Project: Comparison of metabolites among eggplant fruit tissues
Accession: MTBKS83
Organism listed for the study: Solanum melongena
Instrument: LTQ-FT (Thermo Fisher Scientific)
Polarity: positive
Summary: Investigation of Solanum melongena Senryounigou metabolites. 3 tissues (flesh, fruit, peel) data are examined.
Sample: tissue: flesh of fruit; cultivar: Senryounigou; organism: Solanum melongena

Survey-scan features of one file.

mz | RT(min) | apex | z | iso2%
324.207 | 14.25 | 7.6e2 | - | -
380.022 | 14.25 | 6.4e2 | - | -
377.041 | 14.30 | 1.4e3 | - | -
610.247 | 14.30 | 5.4e2 | - | -
551.834 | 14.30 | 4.6e2 | - | -
220.117 | 14.35 | 1.3e3 | - | -
376.019 | 14.40 | 1.1e3 | - | -
235.173 | 14.40 | 8.2e2 | - | -
1118.554 | 14.40 | 5.9e2 | - | -
1139.556 | 14.40 | 4.1e2 | - | -
236.184 | 14.44 | 1.3e3 | - | -
377.043 | 14.44 | 7.3e2 | - | -
379.046 | 14.44 | 5.5e2 | - | -
1132.742 | 14.44 | 4.9e2 | - | -
811.393 | 14.44 | 4.9e2 | - | -
610.213 | 14.44 | 3.7e2 | - | -
625.249 | 14.49 | 5.3e2 | - | -
378.016 | 14.54 | 1.1e3 | - | -
378.050 | 14.54 | 6.5e2 | - | -
608.273 | 14.58 | 8.0e2 | - | -
251.129 | 14.63 | 2.1e3 | - | -
252.141 | 14.63 | 1.7e3 | - | -
462.092 | 14.63 | 1.4e3 | - | -
462.114 | 14.63 | 1.1e3 | - | -
235.188 | 14.63 | 4.0e2 | - | -
541.281 | 14.67 | 1.3e3 | - | -
462.122 | 14.67 | 9.7e2 | - | -
1139.739 | 14.67 | 7.2e2 | - | -
251.125 | 14.67 | 5.9e2 | - | -
551.331 | 14.67 | 5.8e2 | - | -
380.021 | 14.67 | 4.9e2 | - | -
625.292 | 14.67 | 4.6e2 | - | -
641.417 | 14.71 | 2.4e3 | - | -
1141.660 | 14.71 | 1.4e3 | - | -
1494.477 | 14.71 | 1.2e3 | - | -
1139.702 | 14.71 | 1.1e3 | 1 | -
405.448 | 14.71 | 8.6e2 | - | -
626.279 | 14.71 | 7.8e2 | - | -
1119.602 | 14.71 | 4.8e2 | - | -
1012.252 | 14.75 | 2.1e3 | - | -
